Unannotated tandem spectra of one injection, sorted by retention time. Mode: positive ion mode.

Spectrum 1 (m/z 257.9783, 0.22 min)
{"ions": [[80.948,75],[98.985,123],[114.068,64],[116.997,35],[126.067,31],[136.931,130],[138.955,35],[143.121,33],[144.102,1000],[145.105,85],[154.943,84],[154.970,46],[159.017,47],[164.931,209],[200.040,203]]}

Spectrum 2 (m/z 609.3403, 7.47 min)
{"ions": [[607.326,412],[609.341,1000]]}

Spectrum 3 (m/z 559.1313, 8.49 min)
{"ions": [[184.887,48],[559.132,1000]]}

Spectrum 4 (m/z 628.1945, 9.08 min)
{"ions": [[73.047,167],[207.034,134],[223.064,636],[224.065,107],[225.046,195],[266.999,199],[268.000,124],[281.051,227],[285.011,260],[299.063,209],[300.066,132],[301.059,92],[341.018,192],[355.071,1000],[356.071,361],[357.068,205],[371.102,199],[373.100,107]]}

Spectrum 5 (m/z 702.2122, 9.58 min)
{"ions": [[149.046,124],[207.033,115],[223.064,474],[225.045,136],[267.002,177],[281.052,306],[285.010,179],[286.014,119],[299.064,330],[341.019,331],[355.071,1000],[356.070,337],[357.071,186],[359.028,276],[360.030,124],[371.101,249],[429.088,234],[445.121,92]]}

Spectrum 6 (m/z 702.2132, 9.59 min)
{"ions": [[223.065,548],[225.047,127],[239.096,104],[267.005,335],[281.053,578],[285.012,213],[297.084,152],[299.063,333],[341.017,276],[342.019,108],[355.071,1000],[356.072,395],[357.066,264],[359.030,209],[371.105,250],[372.101,110],[429.086,201],[430.100,114]]}

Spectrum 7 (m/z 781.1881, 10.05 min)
{"ions": [[223.063,13],[268.998,12],[281.051,17],[282.051,14],[283.049,16],[287.002,13],[299.062,14],[300.061,11],[301.064,13],[343.019,11],[355.070,38],[356.073,22],[357.071,37],[360.029,16],[361.029,16],[372.104,11],[373.097,14],[781.187,1000]]}

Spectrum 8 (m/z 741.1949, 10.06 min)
{"ions": [[147.066,423],[149.045,487],[167.056,328],[221.086,461],[225.044,360],[239.097,287],[281.051,955],[282.051,271],[299.063,1000],[300.064,335],[301.061,242],[326.968,249],[341.018,441],[344.977,240],[355.071,437],[359.028,625],[360.027,264],[415.038,362]]}

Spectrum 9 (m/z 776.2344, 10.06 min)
{"ions": [[223.063,263],[267.000,120],[281.051,271],[285.011,177],[286.010,98],[299.064,338],[300.064,97],[341.019,178],[355.071,1000],[356.072,321],[357.070,235],[359.029,343],[360.031,138],[371.102,448],[372.101,123],[429.087,233],[430.091,105],[445.119,116]]}

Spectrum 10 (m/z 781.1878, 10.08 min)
{"ions": [[223.061,17],[225.040,18],[281.048,31],[284.813,17],[285.007,17],[299.066,25],[341.015,23],[355.072,38],[357.073,17],[358.073,33],[371.103,18],[781.187,1000]]}

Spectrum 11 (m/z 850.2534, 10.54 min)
{"ions": [[223.064,237],[266.998,91],[281.052,190],[285.009,133],[297.082,104],[299.065,242],[341.019,233],[342.018,79],[355.071,1000],[356.071,337],[357.071,168],[359.031,232],[371.103,304],[372.100,98],[373.099,76],[429.089,229],[430.093,104],[445.119,100]]}

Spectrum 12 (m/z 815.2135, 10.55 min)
{"ions": [[73.048,68],[147.066,245],[149.047,187],[221.086,249],[222.085,66],[225.045,106],[239.094,159],[266.998,159],[281.050,278],[285.011,122],[299.062,368],[300.065,129],[301.057,75],[355.070,1000],[356.071,225],[357.068,144],[359.029,123],[415.038,168]]}

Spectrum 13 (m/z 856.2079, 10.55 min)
{"ions": [[149.042,55],[225.047,49],[269.003,63],[281.050,63],[282.053,57],[299.061,80],[341.020,86],[342.020,49],[343.017,49],[355.070,162],[356.073,101],[357.069,272],[358.072,73],[360.023,52],[361.025,79],[373.102,79],[431.092,92],[856.204,1000]]}

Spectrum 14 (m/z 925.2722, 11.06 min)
{"ions": [[223.065,204],[225.047,91],[281.052,183],[285.010,146],[297.081,94],[299.062,218],[341.019,216],[355.071,1000],[356.073,459],[357.069,266],[359.029,370],[371.103,487],[372.103,181],[373.099,129],[429.090,252],[430.090,124],[431.087,97],[445.118,97]]}

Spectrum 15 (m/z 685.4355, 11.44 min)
{"ions": [[226.956,7],[685.436,1000]]}

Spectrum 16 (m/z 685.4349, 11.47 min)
{"ions": [[685.435,1000]]}

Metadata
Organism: Homo sapiens
Acquired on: maXis
This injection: material: urine; clinical group: pregnant; method: C18 RP-UHPLC, positive, Bruker maXis Impact; treatment: before probiotic supplement
Study: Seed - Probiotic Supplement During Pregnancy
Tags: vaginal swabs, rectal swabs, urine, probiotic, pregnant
